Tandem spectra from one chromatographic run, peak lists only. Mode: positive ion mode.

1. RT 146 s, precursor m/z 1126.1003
144.082,9%;
146.061,9%;
148.065,10%;
188.072,63%;
189.074,8%;
190.111,13%;
205.096,100%;
206.102,17%;
207.110,7%;
243.049,10%;
267.138,8%;
370.168,8%;
394.178,7%;
460.228,7%;
526.265,9%;
539.209,9%;
571.180,10%;
585.300,9%;
589.376,7%;
604.657,8%;
615.193,7%;
634.247,9%;
642.257,8%;
658.358,8%;
697.185,9%;
741.540,8%;
922.008,13%;
1016.183,7%

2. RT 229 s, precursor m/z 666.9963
86.096,17%;
120.083,13%;
147.076,14%;
183.152,21%;
204.756,11%;
207.108,19%;
215.138,19%;
230.113,17%;
240.132,13%;
244.129,100%;
245.111,80%;
246.109,13%;
263.143,18%;
273.158,14%;
274.117,14%;
297.168,15%;
323.163,27%;
341.182,84%;
342.185,14%;
397.167,13%;
399.221,12%;
422.282,13%;
440.247,13%;
445.210,15%;
485.246,12%;
515.748,13%;
520.749,14%;
567.299,13%

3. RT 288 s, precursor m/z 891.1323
173.128,15%;
201.120,22%;
227.102,14%;
230.110,12%;
245.115,29%;
337.225,13%;
344.180,100%;
345.183,38%;
346.190,13%;
347.183,12%;
384.225,13%;
415.220,14%;
437.146,13%;
453.240,20%;
472.258,13%;
475.287,15%;
528.302,12%;
541.284,15%;
546.793,13%;
572.739,13%;
583.316,20%;
603.211,13%;
638.347,16%;
653.359,15%;
654.354,18%;
744.168,14%;
889.026,13%;
889.500,13%

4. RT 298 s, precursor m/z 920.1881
137.003,82%;
167.100,62%;
199.143,73%;
201.162,65%;
227.104,80%;
245.105,69%;
245.136,65%;
257.119,69%;
298.188,61%;
326.174,74%;
344.183,62%;
396.273,69%;
439.284,62%;
448.200,58%;
483.554,100%;
490.983,89%;
513.745,61%;
652.378,87%;
660.900,67%;
668.377,67%;
673.836,73%;
710.379,79%;
712.298,67%;
734.141,76%;
735.904,68%;
786.962,73%;
798.784,69%;
813.028,60%

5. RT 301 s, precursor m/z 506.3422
93.046,22%;
99.095,24%;
115.089,25%;
149.013,24%;
169.017,21%;
183.078,20%;
198.984,24%;
213.098,24%;
232.054,24%;
243.229,21%;
246.168,19%;
262.899,22%;
270.960,19%;
276.908,22%;
295.015,23%;
295.190,24%;
317.949,24%;
322.917,20%;
323.017,21%;
327.042,24%;
387.866,24%;
389.438,23%;
415.286,29%;
442.679,27%;
491.116,19%;
502.602,21%;
504.439,28%;
506.340,100%

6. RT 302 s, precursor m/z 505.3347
164.925,12%;
177.047,12%;
184.151,12%;
187.127,10%;
212.144,15%;
228.978,10%;
236.909,14%;
247.089,14%;
248.037,12%;
252.891,11%;
253.103,14%;
274.061,10%;
290.166,10%;
293.164,10%;
294.957,14%;
298.890,11%;
299.051,14%;
306.972,13%;
319.088,11%;
320.169,12%;
320.955,10%;
321.108,10%;
323.156,12%;
357.227,13%;
362.442,10%;
393.339,12%;
433.712,10%;
505.334,100%

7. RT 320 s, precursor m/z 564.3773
115.074,15%;
167.092,17%;
187.070,17%;
199.141,19%;
233.073,18%;
239.173,17%;
277.819,14%;
290.919,15%;
301.097,20%;
311.815,16%;
312.992,14%;
314.003,16%;
333.912,16%;
340.120,20%;
344.917,16%;
346.995,15%;
361.111,16%;
383.809,14%;
394.835,19%;
398.819,22%;
406.333,15%;
426.904,15%;
443.006,20%;
456.267,15%;
474.215,20%;
498.479,14%;
561.328,16%;
564.378,100%

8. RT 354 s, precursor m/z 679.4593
82.946,9%;
89.059,9%;
93.046,8%;
99.081,10%;
130.999,18%;
151.006,11%;
167.030,9%;
233.986,12%;
257.109,7%;
260.040,11%;
286.153,9%;
313.868,9%;
356.122,8%;
360.929,10%;
397.909,8%;
406.953,7%;
415.095,13%;
433.968,7%;
458.906,9%;
474.920,8%;
491.106,9%;
493.099,10%;
515.969,9%;
532.789,8%;
568.048,11%;
591.588,7%;
677.526,8%;
679.460,100%

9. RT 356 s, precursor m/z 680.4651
191.030,21%;
197.101,17%;
253.099,20%;
293.191,19%;
296.927,16%;
301.110,16%;
342.035,20%;
346.269,17%;
353.983,21%;
381.076,17%;
394.953,21%;
395.981,20%;
400.085,17%;
416.940,21%;
426.435,16%;
430.113,19%;
478.966,27%;
498.074,16%;
518.827,22%;
519.987,20%;
526.271,24%;
543.970,19%;
569.196,22%;
612.548,17%;
614.828,17%;
673.723,28%;
678.629,19%;
680.460,100%

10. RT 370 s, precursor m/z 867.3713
219.109,2%;
378.817,2%;
437.200,4%;
438.188,2%;
451.899,2%;
453.167,100%;
454.169,33%;
455.172,11%;
456.172,5%;
563.000,2%;
637.837,2%;
692.751,2%

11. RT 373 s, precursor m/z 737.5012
86.094,11%;
120.079,12%;
126.147,9%;
129.104,23%;
184.072,19%;
243.099,14%;
248.055,11%;
271.038,14%;
321.974,13%;
332.173,11%;
334.978,11%;
349.305,9%;
437.200,20%;
440.782,11%;
453.129,15%;
472.986,11%;
479.301,9%;
519.062,9%;
595.129,11%;
607.074,9%;
607.981,9%;
626.974,11%;
643.014,10%;
676.926,9%;
681.076,11%;
695.113,11%;
697.374,10%;
737.502,100%

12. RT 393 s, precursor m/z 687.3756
112.028,7%;
175.037,8%;
239.175,6%;
253.083,6%;
317.141,20%;
335.156,24%;
336.192,7%;
341.050,10%;
353.158,15%;
354.170,7%;
363.175,6%;
381.113,9%;
409.137,7%;
409.188,100%;
409.284,7%;
410.194,30%;
411.190,12%;
415.244,7%;
448.224,6%;
454.166,6%;
547.080,6%;
561.005,8%;
565.737,7%;
571.421,6%;
595.325,9%;
596.339,9%;
657.306,7%;
685.417,10%

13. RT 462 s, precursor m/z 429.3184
91.057,10%;
93.034,9%;
95.012,8%;
147.078,8%;
159.113,9%;
164.917,6%;
176.059,10%;
180.065,14%;
191.058,9%;
204.060,6%;
211.155,8%;
228.933,7%;
230.955,11%;
242.129,9%;
245.899,6%;
311.299,7%;
313.202,9%;
324.319,7%;
327.068,7%;
327.095,5%;
332.949,11%;
371.144,11%;
374.195,6%;
398.981,6%;
407.230,9%;
427.022,9%;
427.203,7%;
429.315,100%

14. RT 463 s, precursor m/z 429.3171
101.955,15%;
109.104,10%;
129.980,12%;
132.101,15%;
138.904,8%;
158.963,12%;
208.130,9%;
235.031,9%;
243.911,11%;
250.805,12%;
257.859,12%;
269.979,12%;
284.854,9%;
292.212,8%;
295.001,9%;
311.296,17%;
312.298,9%;
321.204,11%;
324.333,25%;
325.318,9%;
337.207,11%;
339.214,8%;
355.219,11%;
371.202,10%;
373.258,14%;
385.208,8%;
427.273,10%;
429.315,100%

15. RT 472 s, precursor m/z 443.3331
101.056,10%;
116.969,7%;
176.120,5%;
177.087,9%;
178.940,7%;
179.064,10%;
182.122,7%;
209.071,6%;
220.969,7%;
228.178,7%;
234.987,10%;
253.131,7%;
268.260,5%;
275.213,8%;
283.095,5%;
291.060,5%;
294.312,12%;
300.262,7%;
309.239,7%;
319.048,6%;
352.671,11%;
373.061,6%;
373.250,11%;
376.259,9%;
399.239,6%;
423.414,6%;
440.410,7%;
443.332,100%

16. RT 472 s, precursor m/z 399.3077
130.052,12%;
149.866,4%;
167.030,6%;
191.176,8%;
243.058,6%;
245.067,7%;
260.887,11%;
267.118,9%;
282.904,9%;
353.235,6%;
359.205,6%;
370.004,5%;
380.319,7%;
399.306,100%

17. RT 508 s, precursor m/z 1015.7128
234.888,7%;
283.263,7%;
317.960,13%;
351.199,7%;
354.260,9%;
356.798,7%;
357.794,9%;
358.140,8%;
360.778,7%;
443.897,7%;
453.282,8%;
459.367,10%;
502.285,7%;
525.164,8%;
528.248,10%;
572.849,7%;
592.958,9%;
624.076,8%;
685.435,100%;
685.581,7%;
686.434,53%;
686.546,7%;
687.154,7%;
687.440,10%;
704.427,7%;
741.314,7%;
814.322,7%;
842.333,7%

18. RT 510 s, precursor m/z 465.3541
118.040,8%;
135.000,6%;
166.987,5%;
168.983,5%;
169.004,7%;
176.062,6%;
187.946,6%;
189.793,5%;
216.919,5%;
221.265,4%;
252.000,6%;
268.960,5%;
270.266,4%;
275.157,8%;
277.067,3%;
279.235,4%;
310.695,6%;
311.291,6%;
314.266,3%;
343.227,3%;
353.225,11%;
354.230,4%;
367.138,4%;
368.355,10%;
375.685,2%;
451.687,8%;
461.183,4%;
465.354,100%

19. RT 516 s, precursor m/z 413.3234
96.921,10%;
120.095,6%;
135.118,10%;
140.057,12%;
173.078,12%;
187.114,9%;
189.088,5%;
205.092,9%;
236.756,4%;
249.090,8%;
251.234,8%;
284.817,7%;
294.094,10%;
307.732,6%;
327.074,7%;
327.189,9%;
328.089,9%;
334.795,11%;
369.256,5%;
370.372,6%;
372.172,4%;
373.143,10%;
402.894,7%;
411.366,6%;
413.324,100%

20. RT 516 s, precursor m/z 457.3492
118.990,5%;
130.048,15%;
174.037,13%;
207.104,11%;
231.004,10%;
242.845,8%;
253.138,6%;
273.091,9%;
283.269,9%;
302.987,12%;
313.273,7%;
333.302,14%;
334.181,9%;
344.234,6%;
368.156,12%;
371.157,12%;
371.249,13%;
398.081,6%;
418.159,8%;
457.347,100%

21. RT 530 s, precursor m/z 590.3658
152.071,14%;
161.120,12%;
180.105,13%;
184.893,20%;
216.138,14%;
217.128,23%;
234.151,18%;
235.131,12%;
262.143,27%;
280.150,24%;
281.150,19%;
284.116,12%;
331.225,16%;
358.201,13%;
363.172,13%;
418.221,23%;
420.240,13%;
426.299,12%;
441.333,13%;
470.317,16%;
474.287,14%;
528.326,14%;
529.332,12%;
530.353,43%;
531.346,12%;
588.351,20%;
588.512,15%;
590.362,100%

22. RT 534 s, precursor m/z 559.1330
117.090,8%;
133.085,11%;
155.181,10%;
173.078,12%;
188.104,12%;
217.203,8%;
218.876,13%;
224.063,8%;
233.075,8%;
246.033,10%;
249.186,8%;
269.871,8%;
302.054,9%;
308.715,8%;
312.043,9%;
319.258,8%;
331.174,9%;
357.064,14%;
373.099,10%;
374.107,10%;
375.096,9%;
416.031,9%;
420.352,9%;
475.306,11%;
540.396,8%;
557.307,10%;
557.400,9%;
559.128,100%

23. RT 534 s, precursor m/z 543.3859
95.086,11%;
101.064,16%;
111.045,7%;
138.092,11%;
152.108,8%;
157.088,10%;
162.048,10%;
176.070,9%;
178.880,7%;
179.068,9%;
184.882,10%;
203.087,9%;
242.281,8%;
253.036,9%;
257.259,10%;
282.206,9%;
285.277,10%;
356.148,8%;
475.371,9%;
501.723,9%;
502.944,8%;
503.323,11%;
518.718,13%;
526.991,7%;
540.353,10%;
540.526,8%;
540.849,11%;
543.383,100%

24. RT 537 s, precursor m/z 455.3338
91.057,14%;
107.083,15%;
119.081,11%;
161.136,12%;
165.053,14%;
181.048,8%;
193.124,11%;
196.078,9%;
223.090,10%;
227.998,12%;
230.992,10%;
233.215,8%;
235.992,11%;
252.136,8%;
261.251,11%;
267.883,6%;
272.940,11%;
281.115,9%;
341.194,14%;
361.972,8%;
371.160,12%;
372.168,15%;
381.064,11%;
436.984,9%;
453.451,18%;
455.332,100%

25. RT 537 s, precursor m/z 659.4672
99.081,13%;
157.114,15%;
186.121,33%;
187.124,17%;
215.145,13%;
216.153,14%;
233.171,20%;
249.168,14%;
278.926,15%;
332.152,18%;
389.767,17%;
396.274,13%;
404.927,13%;
439.894,13%;
447.286,13%;
447.330,15%;
448.289,17%;
489.342,15%;
495.267,24%;
511.374,13%;
519.009,16%;
549.488,20%;
551.329,66%;
592.833,13%;
596.046,14%;
607.391,100%;
630.478,13%;
644.144,14%

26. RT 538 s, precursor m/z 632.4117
86.097,17%;
118.092,18%;
131.107,14%;
132.099,16%;
135.081,16%;
175.137,14%;
195.069,14%;
230.246,14%;
233.077,14%;
240.820,15%;
262.135,14%;
293.089,15%;
295.077,15%;
301.210,27%;
308.152,20%;
347.121,15%;
405.240,14%;
460.266,22%;
462.274,16%;
518.273,15%;
520.281,28%;
520.320,15%;
521.305,18%;
572.389,26%;
573.391,19%;
573.535,15%;
629.416,14%;
632.409,100%

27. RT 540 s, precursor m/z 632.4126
129.093,11%;
162.129,9%;
189.113,9%;
197.076,8%;
213.115,9%;
218.089,9%;
223.090,9%;
262.148,11%;
284.807,9%;
308.152,8%;
309.121,12%;
310.157,9%;
311.110,9%;
313.203,9%;
321.247,8%;
331.207,11%;
348.142,10%;
394.238,10%;
422.230,9%;
435.237,8%;
460.258,18%;
463.217,9%;
465.352,9%;
485.423,8%;
520.284,20%;
520.332,14%;
572.394,22%;
632.415,100%

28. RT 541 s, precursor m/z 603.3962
96.918,14%;
121.066,12%;
150.097,14%;
216.094,15%;
217.124,15%;
218.147,13%;
223.141,14%;
228.142,18%;
230.200,14%;
250.163,16%;
253.061,15%;
284.820,13%;
307.203,19%;
307.255,12%;
329.180,12%;
389.215,16%;
409.256,23%;
415.240,13%;
431.261,14%;
435.198,19%;
465.349,22%;
491.271,17%;
503.344,15%;
542.358,14%;
543.346,23%;
543.382,15%;
581.387,13%;
603.398,100%

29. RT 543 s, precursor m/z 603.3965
110.098,12%;
133.089,14%;
172.971,18%;
173.122,13%;
201.126,15%;
263.185,15%;
270.141,16%;
292.157,12%;
305.173,12%;
305.680,15%;
325.208,30%;
326.214,13%;
338.108,13%;
362.202,23%;
377.652,15%;
391.188,13%;
409.262,19%;
409.306,13%;
413.233,13%;
413.961,13%;
431.254,20%;
491.285,13%;
543.379,16%;
544.410,13%;
545.394,12%;
564.490,13%;
587.396,13%;
603.399,100%

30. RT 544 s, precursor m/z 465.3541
121.099,13%;
134.098,10%;
148.926,12%;
149.097,20%;
167.031,11%;
176.066,12%;
184.889,12%;
198.964,12%;
198.992,13%;
209.089,11%;
232.131,15%;
234.145,15%;
236.129,12%;
268.110,11%;
270.247,13%;
270.878,11%;
278.140,13%;
295.162,11%;
306.209,11%;
307.247,13%;
311.099,14%;
329.090,11%;
353.223,13%;
366.400,12%;
406.325,11%;
419.387,12%;
463.297,17%;
465.352,100%

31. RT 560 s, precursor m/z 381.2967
88.920,45%;
166.827,45%;
166.992,40%;
176.070,84%;
181.082,55%;
203.146,40%;
212.230,85%;
214.252,60%;
215.250,84%;
242.275,73%;
277.215,69%;
321.175,69%;
324.322,78%;
325.178,100%;
337.133,51%;
340.144,84%;
363.320,58%

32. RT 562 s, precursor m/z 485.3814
80.947,17%;
101.060,13%;
136.074,13%;
179.069,9%;
201.174,12%;
212.109,8%;
255.226,10%;
270.907,11%;
275.207,10%;
278.946,14%;
295.702,8%;
303.115,9%;
315.166,8%;
355.223,8%;
356.881,12%;
358.998,11%;
385.232,11%;
398.203,12%;
424.442,13%;
425.254,12%;
441.212,11%;
442.198,10%;
445.666,9%;
447.300,9%;
482.253,7%;
483.323,10%;
483.471,12%;
485.382,100%

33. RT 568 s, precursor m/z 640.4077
79.032,13%;
81.031,12%;
87.046,28%;
117.090,11%;
125.135,11%;
140.064,13%;
158.124,12%;
171.127,12%;
200.123,33%;
203.124,29%;
229.140,11%;
234.187,11%;
244.868,13%;
256.116,12%;
258.130,16%;
278.136,11%;
285.107,18%;
289.002,11%;
307.121,11%;
314.368,12%;
319.208,11%;
377.278,14%;
468.474,11%;
503.327,11%;
637.385,21%;
637.937,12%;
638.465,14%;
640.402,100%

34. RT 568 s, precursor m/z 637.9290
69.058,20%;
87.045,35%;
108.082,26%;
145.087,23%;
200.118,100%;
203.128,24%;
203.155,23%;
209.120,29%;
219.173,18%;
225.075,20%;
242.866,18%;
261.169,30%;
283.269,18%;
287.173,24%;
307.212,22%;
316.161,18%;
322.224,21%;
359.194,21%;
369.786,24%;
378.259,20%;
408.242,24%;
418.304,24%;
475.285,23%;
491.282,18%;
515.933,20%;
633.686,21%;
635.381,46%;
636.395,40%

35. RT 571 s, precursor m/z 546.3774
115.068,9%;
137.058,18%;
150.060,12%;
153.088,9%;
165.054,10%;
167.071,15%;
181.088,9%;
183.063,36%;
185.078,13%;
206.904,9%;
209.077,14%;
210.122,10%;
223.110,10%;
227.085,14%;
228.202,9%;
232.905,9%;
238.113,14%;
265.126,10%;
270.315,10%;
297.324,9%;
333.216,10%;
361.171,10%;
372.264,11%;
434.246,25%;
435.255,13%;
519.357,12%;
544.358,10%;
546.374,100%

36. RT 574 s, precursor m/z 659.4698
87.048,16%;
107.989,17%;
111.119,17%;
131.086,14%;
151.092,14%;
157.108,14%;
201.072,16%;
217.115,14%;
238.063,14%;
262.238,14%;
266.131,14%;
311.288,16%;
327.074,18%;
330.250,14%;
337.214,18%;
349.160,15%;
439.201,20%;
486.286,14%;
489.289,16%;
495.262,100%;
496.268,16%;
551.329,72%;
552.328,16%;
607.393,33%;
608.383,16%;
613.335,15%;
657.175,14%;
659.471,85%

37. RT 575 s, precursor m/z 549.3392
91.053,22%;
137.059,21%;
138.064,21%;
165.054,23%;
166.062,20%;
183.065,20%;
195.989,22%;
199.096,20%;
202.120,21%;
205.053,20%;
237.142,22%;
306.172,21%;
317.179,24%;
327.207,20%;
362.155,21%;
376.184,61%;
377.191,32%;
404.204,22%;
424.779,21%;
434.245,24%;
434.333,21%;
437.212,55%;
438.209,38%;
489.315,49%;
491.958,21%;
546.375,24%;
546.413,21%;
549.337,100%

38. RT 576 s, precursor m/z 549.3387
87.044,21%;
93.071,18%;
128.061,16%;
137.061,17%;
157.081,29%;
159.096,15%;
165.053,29%;
183.063,31%;
184.893,15%;
205.052,15%;
205.121,26%;
215.090,17%;
233.151,15%;
276.108,18%;
288.324,16%;
311.301,17%;
317.169,18%;
325.153,19%;
359.778,16%;
377.185,15%;
434.250,17%;
437.217,36%;
489.320,47%;
489.347,26%;
513.386,18%;
546.373,17%;
547.371,27%;
549.337,100%

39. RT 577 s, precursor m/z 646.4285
121.846,5%;
151.097,4%;
196.102,5%;
207.063,6%;
213.126,5%;
223.101,7%;
234.149,14%;
235.165,5%;
241.109,9%;
262.141,13%;
277.249,5%;
280.154,17%;
283.114,6%;
347.201,4%;
362.150,7%;
391.207,5%;
422.178,6%;
459.255,8%;
474.279,10%;
534.305,11%;
535.315,5%;
537.260,8%;
584.383,5%;
586.403,29%;
587.411,9%;
588.426,5%;
644.411,8%;
646.428,100%

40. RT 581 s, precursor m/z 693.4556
95.088,8%;
110.101,7%;
111.119,6%;
120.972,6%;
211.090,7%;
239.235,13%;
280.159,6%;
284.813,8%;
313.278,10%;
340.100,7%;
370.995,7%;
407.182,6%;
437.216,16%;
438.213,7%;
467.207,6%;
496.425,7%;
505.351,32%;
520.379,7%;
551.503,50%;
552.506,22%;
617.004,7%;
689.435,7%;
690.405,8%;
690.452,10%;
691.448,24%;
691.485,11%;
691.547,23%;
693.455,100%

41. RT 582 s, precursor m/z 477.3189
98.100,13%;
125.057,9%;
153.055,33%;
154.039,11%;
154.056,11%;
193.053,12%;
215.145,12%;
233.075,12%;
254.071,11%;
275.801,15%;
283.192,10%;
289.104,11%;
293.174,10%;
307.104,11%;
311.297,28%;
311.330,11%;
323.192,10%;
346.018,11%;
360.186,10%;
365.194,33%;
366.194,19%;
417.324,12%;
439.323,12%;
463.287,11%;
475.284,10%;
475.311,11%;
475.390,16%;
477.319,100%

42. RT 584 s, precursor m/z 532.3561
127.082,11%;
142.165,13%;
167.988,12%;
175.100,13%;
177.124,10%;
192.081,11%;
199.126,10%;
204.151,11%;
209.117,12%;
233.157,11%;
251.130,10%;
254.131,11%;
272.920,10%;
284.825,10%;
349.945,15%;
361.799,10%;
371.152,11%;
386.931,10%;
443.394,11%;
454.726,10%;
455.795,11%;
489.280,10%;
529.407,13%;
529.450,11%;
530.347,13%;
530.379,11%;
530.419,10%;
532.357,100%

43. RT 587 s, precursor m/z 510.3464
85.098,20%;
89.061,18%;
93.069,18%;
123.040,19%;
166.086,24%;
173.164,18%;
195.124,18%;
208.112,26%;
233.127,19%;
256.281,20%;
277.186,19%;
283.173,17%;
285.119,20%;
291.811,17%;
330.158,19%;
371.165,28%;
372.168,22%;
391.196,20%;
396.974,21%;
409.202,17%;
443.792,20%;
496.243,17%;
507.325,31%;
507.394,20%;
508.282,19%;
508.336,17%;
508.569,31%;
510.345,100%

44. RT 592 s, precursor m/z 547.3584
121.098,12%;
150.111,14%;
151.146,11%;
157.084,100%;
158.084,10%;
163.214,10%;
189.019,8%;
204.171,11%;
219.188,12%;
227.881,10%;
252.139,9%;
263.130,10%;
266.706,9%;
296.331,9%;
298.334,11%;
301.140,43%;
303.145,10%;
305.093,10%;
307.114,13%;
347.987,9%;
413.263,92%;
414.270,32%;
431.379,9%;
457.285,9%;
485.356,8%;
488.018,9%;
545.385,9%;
545.424,12%

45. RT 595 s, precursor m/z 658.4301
87.044,14%;
117.092,16%;
132.102,16%;
145.086,14%;
157.106,12%;
237.114,13%;
261.164,14%;
266.109,14%;
271.110,13%;
290.139,12%;
312.173,15%;
325.161,15%;
345.164,15%;
361.103,12%;
371.237,12%;
383.206,13%;
390.191,14%;
399.227,13%;
439.206,13%;
459.291,13%;
463.805,16%;
492.893,14%;
518.461,13%;
619.031,17%;
655.438,23%;
655.458,21%;
656.463,17%;
658.430,100%

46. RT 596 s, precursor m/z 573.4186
87.087,8%;
115.070,7%;
167.069,7%;
177.088,19%;
195.071,9%;
207.138,9%;
220.133,11%;
225.078,8%;
233.202,7%;
241.069,13%;
247.104,14%;
248.091,9%;
248.131,32%;
249.141,8%;
268.159,8%;
305.194,9%;
348.138,8%;
359.234,13%;
377.238,10%;
443.289,8%;
460.268,15%;
461.299,20%;
462.301,13%;
512.363,12%;
513.363,9%;
554.405,8%;
571.418,11%;
573.422,100%

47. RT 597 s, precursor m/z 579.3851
121.022,9%;
129.055,9%;
130.164,13%;
132.101,9%;
148.048,9%;
163.077,10%;
224.136,9%;
233.196,9%;
282.821,11%;
283.265,9%;
290.149,10%;
321.125,9%;
321.196,9%;
325.350,10%;
362.256,13%;
406.244,9%;
435.256,9%;
443.319,9%;
450.277,11%;
465.246,9%;
467.258,19%;
468.262,16%;
470.382,12%;
519.375,9%;
576.303,9%;
576.422,9%;
577.370,75%;
579.382,100%

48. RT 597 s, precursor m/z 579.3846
104.074,7%;
125.903,7%;
147.041,8%;
193.088,6%;
200.117,7%;
211.099,7%;
225.072,6%;
242.290,10%;
283.264,6%;
288.046,7%;
293.156,6%;
316.918,8%;
327.041,7%;
405.091,7%;
409.005,6%;
459.315,8%;
467.258,26%;
468.277,8%;
521.307,7%;
534.051,8%;
542.362,7%;
543.364,7%;
569.332,7%;
576.088,7%;
576.392,14%;
577.372,30%;
577.443,8%;
579.384,100%

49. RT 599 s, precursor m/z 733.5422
118.090,6%;
140.961,6%;
144.129,6%;
166.058,5%;
184.073,20%;
203.138,5%;
211.152,6%;
214.132,6%;
219.120,7%;
226.880,6%;
230.143,6%;
275.157,6%;
310.243,7%;
313.266,5%;
355.113,5%;
355.276,5%;
365.262,6%;
489.147,5%;
565.407,6%;
588.893,5%;
590.522,6%;
591.526,11%;
592.546,7%;
605.312,5%;
633.416,5%;
665.020,5%;
729.995,6%;
733.543,100%

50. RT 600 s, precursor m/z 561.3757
174.081,11%;
176.075,13%;
177.026,14%;
185.060,12%;
185.900,15%;
191.099,13%;
209.120,12%;
226.949,12%;
258.118,14%;
307.111,12%;
310.065,15%;
310.312,16%;
335.107,12%;
335.260,14%;
339.155,12%;
356.295,13%;
357.151,11%;
401.219,11%;
448.415,11%;
478.318,12%;
516.318,26%;
539.570,12%;
541.950,11%;
558.440,13%;
559.381,64%;
559.427,15%;
559.515,35%;
561.374,100%

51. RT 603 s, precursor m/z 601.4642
172.010,8%;
176.062,6%;
177.098,5%;
206.890,5%;
212.103,5%;
304.164,7%;
317.124,4%;
336.178,6%;
348.077,5%;
357.148,6%;
362.082,5%;
389.292,5%;
397.272,5%;
405.128,5%;
434.921,5%;
435.149,5%;
445.381,6%;
486.492,5%;
519.507,6%;
543.373,9%;
557.434,6%;
585.008,5%;
598.378,5%;
598.641,5%;
598.908,9%;
599.458,13%;
599.536,5%;
601.464,100%

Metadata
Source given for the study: Homo sapiens
Instrument: maXis
Study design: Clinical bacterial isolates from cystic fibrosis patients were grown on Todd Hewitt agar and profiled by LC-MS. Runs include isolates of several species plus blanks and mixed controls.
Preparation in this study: Isolates grown on Todd Hewitt agar plates, extracted and analyzed by LC-MS on a maXis qTOF.
Sample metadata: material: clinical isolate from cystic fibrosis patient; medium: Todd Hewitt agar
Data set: CF Strains Todd Hewitt Agar
